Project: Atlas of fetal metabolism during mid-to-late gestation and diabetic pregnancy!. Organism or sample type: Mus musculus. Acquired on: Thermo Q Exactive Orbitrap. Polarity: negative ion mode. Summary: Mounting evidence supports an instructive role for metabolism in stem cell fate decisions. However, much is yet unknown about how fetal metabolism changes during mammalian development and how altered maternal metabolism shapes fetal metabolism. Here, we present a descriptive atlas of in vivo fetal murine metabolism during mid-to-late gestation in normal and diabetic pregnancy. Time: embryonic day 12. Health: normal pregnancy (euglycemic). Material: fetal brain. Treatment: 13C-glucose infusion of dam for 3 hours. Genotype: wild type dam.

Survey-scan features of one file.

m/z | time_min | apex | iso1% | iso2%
641.9252 | 11.79 | 1.3e4 | - | -
581.9078 | 11.79 | 1.3e4 | - | -
143.9137 | 11.85 | 9.8e4 | - | -
140.9809 | 11.85 | 2.3e4 | - | -
215.0457 | 11.85 | 1.3e4 | - | -
236.9199 | 11.85 | 1.3e4 | - | -
167.9424 | 11.85 | 1.1e4 | - | -
142.9613 | 11.85 | 9.3e3 | - | -
99.9239 | 11.91 | 2.3e4 | - | -
192.9177 | 11.91 | 2.2e4 | - | -
485.1957 | 11.91 | 1.6e4 | - | -
158.9741 | 11.91 | 1.4e4 | - | -
294.8294 | 11.91 | 1.0e4 | - | -
180.9563 | 11.97 | 4.4e4 | - | -
274.8791 | 11.97 | 3.3e4 | - | -
345.1258 | 11.97 | 3.3e4 | - | -
216.8521 | 11.97 | 2.6e4 | - | -
316.8883 | 11.97 | 2.4e4 | - | -
204.0133 | 11.97 | 2.0e4 | - | -
194.9384 | 11.97 | 1.9e4 | - | -
194.9134 | 11.97 | 1.6e4 | - | -
172.9154 | 11.97 | 1.3e4 | - | -
307.9934 | 11.97 | 1.3e4 | - | -
116.9604 | 11.97 | 1.3e4 | - | -
194.9113 | 11.97 | 1.1e4 | - | -
194.9757 | 11.97 | 9.3e3 | - | -
323.1440 | 12.03 | 1.8e5 | 14 | -
114.9323 | 12.03 | 1.2e5 | - | -
192.9097 | 12.03 | 1.1e5 | - | -
196.9016 | 12.03 | 8.6e4 | - | -
273.8817 | 12.03 | 7.5e4 | - | -
158.9421 | 12.03 | 6.8e4 | - | -
118.9251 | 12.03 | 6.3e4 | - | -
290.8922 | 12.03 | 5.0e4 | - | -
350.8585 | 12.03 | 5.0e4 | 24 | -
204.9114 | 12.03 | 4.4e4 | - | -
224.9140 | 12.03 | 4.3e4 | - | -
176.9404 | 12.03 | 2.9e4 | - | -
290.0276 | 12.03 | 2.3e4 | - | -
270.8870 | 12.03 | 1.7e4 | - | -
368.8689 | 12.03 | 1.4e4 | - | -
367.1075 | 12.03 | 1.3e4 | - | -
171.9584 | 12.03 | 1.3e4 | - | -
134.8928 | 12.03 | 1.1e4 | - | -
354.8766 | 12.03 | 1.0e4 | - | -
94.9757 | 12.03 | 1.0e4 | - | -
140.9637 | 12.08 | 6.9e4 | 12 | -
228.9303 | 12.08 | 5.5e4 | - | -
222.9135 | 12.08 | 4.7e4 | - | -
138.9397 | 12.08 | 2.9e4 | - | -
246.9283 | 12.08 | 2.7e4 | - | -
134.9712 | 12.08 | 2.4e4 | - | -
312.0095 | 12.08 | 2.2e4 | - | -
264.9069 | 12.08 | 2.1e4 | - | -
244.9043 | 12.08 | 2.1e4 | - | -
176.8937 | 12.08 | 1.8e4 | - | -
116.9311 | 12.08 | 1.7e4 | - | -
272.0173 | 12.08 | 1.6e4 | - | -
154.9579 | 12.08 | 1.5e4 | - | -
258.8901 | 12.08 | 1.5e4 | - | -
174.9161 | 12.08 | 1.4e4 | - | -
273.8896 | 12.08 | 1.1e4 | - | -
312.9006 | 12.08 | 1.1e4 | - | -
280.9020 | 12.08 | 1.1e4 | - | -
291.8919 | 12.08 | 1.0e4 | - | -
328.0148 | 12.08 | 9.9e3 | - | -
260.9274 | 12.08 | 9.8e3 | - | -
122.9657 | 12.15 | 1.5e5 | - | -
188.9376 | 12.15 | 9.8e4 | - | -
156.9413 | 12.15 | 8.1e4 | - | -
140.9763 | 12.15 | 6.6e4 | - | -
220.9346 | 12.15 | 3.3e4 | - | -
138.9086 | 12.15 | 2.4e4 | - | -
136.9478 | 12.15 | 2.3e4 | - | -
314.8844 | 12.15 | 2.3e4 | - | -
194.8745 | 12.15 | 2.0e4 | - | -
294.9023 | 12.15 | 1.8e4 | - | -
268.0697 | 12.15 | 1.7e4 | - | -
156.9192 | 12.15 | 1.6e4 | - | -
320.8936 | 12.15 | 1.6e4 | - | -
162.9587 | 12.15 | 1.3e4 | - | -
200.9403 | 12.15 | 1.3e4 | - | -
189.9568 | 12.15 | 1.1e4 | - | -
214.9379 | 12.15 | 1.0e4 | - | -
116.9303 | 12.15 | 1.0e4 | - | -
206.0450 | 12.20 | 7.0e4 | - | -
182.8957 | 12.20 | 5.0e4 | - | -
166.9556 | 12.20 | 4.6e4 | - | -
206.9481 | 12.20 | 3.8e4 | - | -
112.0022 | 12.20 | 3.2e4 | - | -
116.9410 | 12.20 | 2.3e4 | - | -
116.9138 | 12.20 | 2.2e4 | - | -
237.0900 | 12.20 | 1.8e4 | - | -
166.0127 | 12.20 | 1.5e4 | - | -
116.8930 | 12.20 | 1.5e4 | - | -
297.1512 | 12.20 | 1.2e4 | - | -
310.9003 | 12.20 | 9.3e3 | - | -
173.9558 | 12.26 | 5.2e4 | - | -
232.9231 | 12.26 | 5.1e4 | - | -
235.9519 | 12.26 | 5.1e4 | - | -
210.0027 | 12.26 | 4.8e4 | - | -
174.9529 | 12.26 | 3.5e4 | - | -
183.9870 | 12.26 | 2.1e4 | - | -
184.8913 | 12.26 | 1.6e4 | - | -
275.9336 | 12.26 | 9.5e3 | - | -
319.0615 | 12.32 | 2.1e5 | - | -
313.1839 | 12.32 | 1.1e5 | - | -
154.9455 | 12.32 | 6.8e4 | - | -
219.0647 | 12.32 | 5.1e4 | - | -
291.0535 | 12.32 | 4.0e4 | - | -
287.0374 | 12.32 | 3.9e4 | - | -
285.0363 | 12.32 | 3.1e4 | - | -
241.0845 | 12.32 | 3.0e4 | - | -
243.0797 | 12.32 | 3.0e4 | - | -
309.0513 | 12.32 | 2.6e4 | - | -
411.0873 | 12.32 | 2.0e4 | - | -
293.1743 | 12.32 | 1.9e4 | - | -
233.1014 | 12.32 | 1.8e4 | - | -
269.0593 | 12.32 | 1.6e4 | - | -
242.1017 | 12.32 | 1.1e4 | - | -
278.9191 | 12.32 | 1.1e4 | - | -
269.0220 | 12.32 | 9.3e3 | - | -
209.0074 | 12.37 | 1.9e5 | 10 | -
185.0889 | 12.37 | 1.6e5 | - | -
265.0556 | 12.37 | 1.2e5 | - | -
203.0869 | 12.37 | 7.1e4 | - | -
229.0788 | 12.37 | 6.4e4 | - | -
115.9189 | 12.37 | 6.0e4 | - | -
251.0610 | 12.37 | 4.6e4 | - | -
223.0862 | 12.37 | 3.7e4 | - | -
269.0717 | 12.37 | 3.5e4 | - | -
331.1819 | 12.37 | 3.3e4 | - | -
238.1069 | 12.37 | 3.1e4 | - | -
334.1401 | 12.37 | 2.1e4 | - | -
457.0173 | 12.37 | 1.9e4 | - | -
212.0873 | 12.37 | 1.5e4 | - | -
188.0912 | 12.37 | 1.4e4 | - | -
201.0751 | 12.37 | 1.3e4 | - | -
240.1419 | 12.37 | 1.1e4 | - | -
376.8562 | 12.37 | 1.1e4 | - | -
462.0019 | 12.43 | 6.0e4 | - | -
510.1139 | 12.43 | 3.8e4 | 39 | -
510.1294 | 12.43 | 3.3e4 | - | -
575.1108 | 12.43 | 2.5e4 | - | -
182.0078 | 12.43 | 1.5e4 | - | -
190.9889 | 12.43 | 1.5e4 | - | -
142.0855 | 12.43 | 1.3e4 | - | -
111.0069 | 12.48 | 1.8e5 | 13 | -
110.0226 | 12.48 | 1.8e5 | - | -
182.9361 | 12.48 | 9.9e4 | - | -
182.9871 | 12.48 | 8.9e4 | - | -
531.1469 | 12.48 | 8.5e4 | 31 | -
488.1341 | 12.48 | 6.4e4 | 23 | -
490.1223 | 12.48 | 5.9e4 | - | -
150.5203 | 12.48 | 4.9e4 | - | -
225.9977 | 12.48 | 4.8e4 | - | -
195.0317 | 12.48 | 4.3e4 | - | -
320.1390 | 12.48 | 4.0e4 | - | -
379.9989 | 12.48 | 4.0e4 | - | -
184.9314 | 12.48 | 3.0e4 | - | -
159.5036 | 12.48 | 2.1e4 | - | -
535.9924 | 12.48 | 2.0e4 | - | -
512.1042 | 12.48 | 1.8e4 | - | -
172.0233 | 12.48 | 1.4e4 | - | -
213.0623 | 12.48 | 1.4e4 | - | -
129.9985 | 12.48 | 1.4e4 | - | -
441.9810 | 12.48 | 1.3e4 | - | -
132.9654 | 12.48 | 9.5e3 | - | -
128.5255 | 12.54 | 2.2e5 | - | -
418.0371 | 12.54 | 2.1e5 | 14 | -
146.0439 | 12.54 | 1.7e5 | - | -
685.0933 | 12.54 | 1.7e5 | 25 | 8
324.0736 | 12.54 | 1.3e5 | 30 | -
502.0102 | 12.54 | 1.2e5 | 22 | -
194.0281 | 12.54 | 1.1e5 | - | -
137.5308 | 12.54 | 1.1e5 | - | -
172.0597 | 12.54 | 9.0e4 | - | -
80.0153 | 12.54 | 8.6e4 | - | -
284.0394 | 12.54 | 7.5e4 | - | -
423.0368 | 12.54 | 6.8e4 | - | -
679.0787 | 12.54 | 6.7e4 | - | -
440.0055 | 12.54 | 6.6e4 | 20 | -
173.0072 | 12.54 | 6.5e4 | - | -
196.0595 | 12.54 | 6.1e4 | - | -
984.1774 | 12.54 | 6.0e4 | - | -
707.0739 | 12.54 | 5.7e4 | - | -
701.0598 | 12.54 | 5.3e4 | - | -
183.0280 | 12.54 | 4.9e4 | - | -
380.0266 | 12.54 | 4.6e4 | - | -
665.0869 | 12.54 | 4.2e4 | - | -
504.1118 | 12.54 | 4.1e4 | - | -
346.0565 | 12.54 | 3.7e4 | - | -
761.0863 | 12.54 | 3.5e4 | - | -
501.0141 | 12.54 | 3.4e4 | - | -
161.0306 | 12.54 | 3.0e4 | - | -
526.0922 | 12.54 | 2.8e4 | - | -
306.0629 | 12.54 | 2.7e4 | - | -
188.9924 | 12.54 | 2.5e4 | - | -
362.0164 | 12.54 | 2.4e4 | - | -
783.0651 | 12.54 | 2.4e4 | - | -
852.2139 | 12.54 | 2.1e4 | - | -
129.5150 | 12.54 | 1.9e4 | - | -
874.1949 | 12.54 | 1.9e4 | - | -
75.5126 | 12.54 | 1.6e4 | - | -
107.5202 | 12.54 | 1.3e4 | - | -
156.0106 | 12.54 | 1.1e4 | - | -
320.1274 | 12.60 | 2.0e5 | - | -
440.0186 | 12.60 | 1.2e5 | 17 | -
319.9044 | 12.60 | 1.0e5 | - | -
358.0164 | 12.60 | 8.8e4 | 18 | -
358.0067 | 12.60 | 6.3e4 | - | -
553.1298 | 12.60 | 4.9e4 | - | -
320.0912 | 12.60 | 4.3e4 | - | -
398.0369 | 12.60 | 3.7e4 | - | -
362.0286 | 12.60 | 2.9e4 | - | -
687.0691 | 12.60 | 2.2e4 | - | -
729.0527 | 12.60 | 2.1e4 | - | -
306.1650 | 12.60 | 2.0e4 | - | -
441.9667 | 12.60 | 1.9e4 | - | -
579.9872 | 12.60 | 1.7e4 | - | -
152.0698 | 12.60 | 1.5e4 | - | -
385.9931 | 12.60 | 1.5e4 | - | -
126.0542 | 12.60 | 1.2e4 | - | -
166.0759 | 12.60 | 1.2e4 | - | -
186.9637 | 12.60 | 9.7e3 | - | -
342.0303 | 12.65 | 8.8e4 | 22 | -
364.0118 | 12.65 | 4.6e4 | - | -
461.9861 | 12.65 | 3.1e4 | - | -
483.9825 | 12.65 | 2.8e4 | - | -
446.0152 | 12.65 | 2.6e4 | - | -
379.9874 | 12.65 | 2.2e4 | - | -
86.0230 | 12.65 | 1.6e4 | - | -
401.9801 | 12.65 | 1.4e4 | - | -
477.9638 | 12.65 | 1.2e4 | - | -
126.0291 | 12.65 | 9.8e3 | - | -
182.9336 | 12.70 | 8.1e4 | - | -
386.0059 | 12.70 | 6.1e4 | - | -
196.9016 | 12.70 | 4.4e4 | - | -
184.9509 | 12.70 | 2.4e4 | - | -
182.9274 | 12.70 | 2.0e4 | - | -
365.0133 | 12.70 | 1.9e4 | - | -
557.9746 | 12.70 | 1.9e4 | - | -
138.9857 | 12.70 | 1.8e4 | - | -
244.1650 | 12.70 | 1.4e4 | - | -
99.0069 | 12.70 | 1.2e4 | - | -
116.9130 | 12.70 | 1.1e4 | - | -
272.8817 | 12.76 | 1.8e5 | - | -
276.9306 | 12.76 | 4.3e4 | - | -
258.9195 | 12.76 | 3.9e4 | - | -
273.8817 | 12.76 | 3.8e4 | - | -
336.8964 | 12.76 | 2.5e4 | - | -
350.8582 | 12.76 | 2.4e4 | - | -
274.8791 | 12.76 | 1.9e4 | - | -
309.0510 | 12.76 | 1.3e4 | - | -
257.9231 | 12.76 | 1.2e4 | - | -
195.9041 | 12.81 | 1.8e5 | 9 | -
182.9905 | 12.81 | 8.9e4 | - | -
192.9097 | 12.81 | 6.3e4 | - | -
198.9525 | 12.81 | 6.2e4 | - | -
516.1538 | 12.81 | 2.9e4 | - | -
494.1710 | 12.81 | 2.7e4 | - | -
361.1485 | 12.81 | 1.3e4 | - | -
216.9267 | 12.81 | 1.2e4 | - | -
116.9406 | 12.81 | 1.0e4 | - | -
319.0615 | 12.86 | 6.7e4 | - | -
112.9355 | 12.86 | 3.0e4 | - | -
290.8923 | 12.86 | 2.9e4 | - | -
173.0933 | 12.86 | 1.4e4 | - | -
341.1896 | 12.92 | 3.3e4 | - | -
184.9338 | 12.92 | 2.3e4 | - | -
182.0079 | 12.92 | 1.9e4 | - | -
226.1069 | 12.92 | 1.2e4 | - | -
94.9754 | 12.92 | 1.1e4 | - | -
187.0593 | 12.92 | 9.9e3 | - | -
173.9558 | 12.97 | 8.4e4 | - | -
178.0580 | 12.97 | 6.1e4 | - | -
362.1457 | 12.97 | 3.6e4 | - | -
343.0613 | 12.97 | 2.7e4 | - | -
173.1626 | 12.97 | 1.9e4 | - | -
233.9226 | 12.97 | 1.5e4 | - | -
337.0254 | 12.97 | 1.4e4 | - | -
373.0637 | 12.97 | 1.3e4 | - | -
194.9445 | 12.97 | 1.2e4 | - | -
369.1957 | 13.03 | 1.7e5 | 16 | -
235.0772 | 13.03 | 1.2e5 | 7 | -
347.2140 | 13.03 | 1.1e5 | 15 | -
182.9363 | 13.03 | 8.8e4 | - | -
293.0616 | 13.03 | 8.0e4 | - | -
279.0671 | 13.03 | 7.9e4 | - | -
384.1901 | 13.03 | 6.9e4 | 17 | -
271.0799 | 13.03 | 6.8e4 | - | -
301.0489 | 13.03 | 6.5e4 | - | -
257.0852 | 13.03 | 6.1e4 | - | -
174.1001 | 13.03 | 5.8e4 | - | -
213.0826 | 13.03 | 5.6e4 | - | -
391.1776 | 13.03 | 5.1e4 | - | -
229.0602 | 13.03 | 4.9e4 | - | -
253.0751 | 13.03 | 4.1e4 | - | -
315.0431 | 13.03 | 3.6e4 | - | -
211.0585 | 13.03 | 3.3e4 | - | -
295.0318 | 13.03 | 3.2e4 | - | -
521.3242 | 13.03 | 3.0e4 | - | -
156.0760 | 13.03 | 2.8e4 | - | -
251.0926 | 13.03 | 2.2e4 | - | -
319.0470 | 13.03 | 2.2e4 | - | -
381.2010 | 13.03 | 1.9e4 | - | -
445.1901 | 13.03 | 1.8e4 | - | -
94.9688 | 13.03 | 1.8e4 | - | -
170.0997 | 13.03 | 1.8e4 | - | -
295.0407 | 13.03 | 1.7e4 | - | -
335.0243 | 13.03 | 1.7e4 | - | -
467.1722 | 13.03 | 1.5e4 | - | -
475.1602 | 13.03 | 1.5e4 | - | -
251.0513 | 13.03 | 1.4e4 | - | -
391.1649 | 13.03 | 1.4e4 | - | -
222.0830 | 13.03 | 1.3e4 | - | -
377.0355 | 13.03 | 1.2e4 | - | -
329.0697 | 13.03 | 1.2e4 | - | -
315.0308 | 13.03 | 1.0e4 | - | -
451.0405 | 13.03 | 1.0e4 | - | -
355.0535 | 13.03 | 9.5e3 | - | -
455.0115 | 13.03 | 9.5e3 | - | -
215.0800 | 13.03 | 9.5e3 | - | -
174.9530 | 13.08 | 5.6e4 | - | -
184.9313 | 13.08 | 2.8e4 | - | -
173.1265 | 13.08 | 2.6e4 | - | -
173.1166 | 13.08 | 1.7e4 | - | -
407.0464 | 13.08 | 1.6e4 | - | -
485.0231 | 13.08 | 1.6e4 | - | -
341.0410 | 13.08 | 1.2e4 | - | -
385.0307 | 13.08 | 1.2e4 | - | -
155.9451 | 13.08 | 1.1e4 | - | -
154.9455 | 13.14 | 1.0e5 | - | -
232.9231 | 13.14 | 8.8e4 | - | -
94.9913 | 13.19 | 1.7e5 | - | -
182.9297 | 13.19 | 3.1e4 | - | -
317.8722 | 13.19 | 2.1e4 | - | -
174.9603 | 13.19 | 1.2e4 | - | -
182.9972 | 13.25 | 2.4e4 | - | -
197.9561 | 13.25 | 1.8e4 | - | -
106.0393 | 13.25 | 1.4e4 | - | -
182.9875 | 13.31 | 7.4e4 | - | -
182.8964 | 13.31 | 5.5e4 | - | -
182.9783 | 13.31 | 2.6e4 | - | -
184.8926 | 13.31 | 1.7e4 | - | -
153.0651 | 13.31 | 1.2e4 | - | -
94.9543 | 13.31 | 1.0e4 | - | -
298.9118 | 13.37 | 3.9e4 | - | -
145.0852 | 13.37 | 1.2e4 | - | -
105.9342 | 13.42 | 2.8e4 | - | -
123.9447 | 13.42 | 1.6e4 | - | -
180.9504 | 13.42 | 1.3e4 | - | -
240.8692 | 13.42 | 1.3e4 | - | -
160.9678 | 13.42 | 9.4e3 | - | -
449.1023 | 13.48 | 1.5e5 | 20 | 8
158.9422 | 13.48 | 5.0e4 | - | -
220.9346 | 13.48 | 3.3e4 | - | -
224.0473 | 13.48 | 2.9e4 | - | -
471.0840 | 13.48 | 2.7e4 | - | -
310.9004 | 13.48 | 1.4e4 | - | -
240.8881 | 13.48 | 1.0e4 | - | -
118.9497 | 13.54 | 3.9e4 | - | -
286.0116 | 13.54 | 1.6e4 | - | -
196.9269 | 13.54 | 1.6e4 | - | -
209.1002 | 13.59 | 5.8e4 | - | -
225.0024 | 13.59 | 3.3e4 | - | -
194.9384 | 13.59 | 2.1e4 | - | -
320.8940 | 13.59 | 1.9e4 | - | -
192.9178 | 13.59 | 1.7e4 | - | -
249.0930 | 13.59 | 1.6e4 | - | -
152.9252 | 13.59 | 1.4e4 | - | -
293.0828 | 13.59 | 1.3e4 | - | -
297.9155 | 13.59 | 1.1e4 | - | -
307.0773 | 13.59 | 1.1e4 | - | -
315.0642 | 13.59 | 1.1e4 | - | -
358.8783 | 13.59 | 1.0e4 | - | -
260.9276 | 13.59 | 1.0e4 | - | -
174.9163 | 13.59 | 9.8e3 | - | -
183.0274 | 13.65 | 4.9e4 | - | -
185.0254 | 13.65 | 1.6e4 | - | -
275.9336 | 13.65 | 9.9e3 | - | -
95.0032 | 13.65 | 9.6e3 | - | -
182.9547 | 13.70 | 7.6e4 | - | -
180.9875 | 13.70 | 1.8e4 | - | -
215.0457 | 13.70 | 1.4e4 | - | -
182.9343 | 13.76 | 8.2e4 | - | -
136.9478 | 13.76 | 2.0e4 | - | -
94.9684 | 13.76 | 1.6e4 | - | -
276.8460 | 13.82 | 1.7e4 | - | -
94.9819 | 13.82 | 9.5e3 | - | -
260.8722 | 13.88 | 1.8e5 | - | -
118.9404 | 13.88 | 9.0e4 | - | -
282.8541 | 13.88 | 6.1e4 | - | -
358.8358 | 13.88 | 2.9e4 | - | -
411.0874 | 13.88 | 2.1e4 | - | -
378.8411 | 13.88 | 2.0e4 | - | -
358.8483 | 13.88 | 1.7e4 | - | -
138.9305 | 13.88 | 1.4e4 | - | -
471.9587 | 13.88 | 1.3e4 | - | -
240.8945 | 13.88 | 1.3e4 | - | -
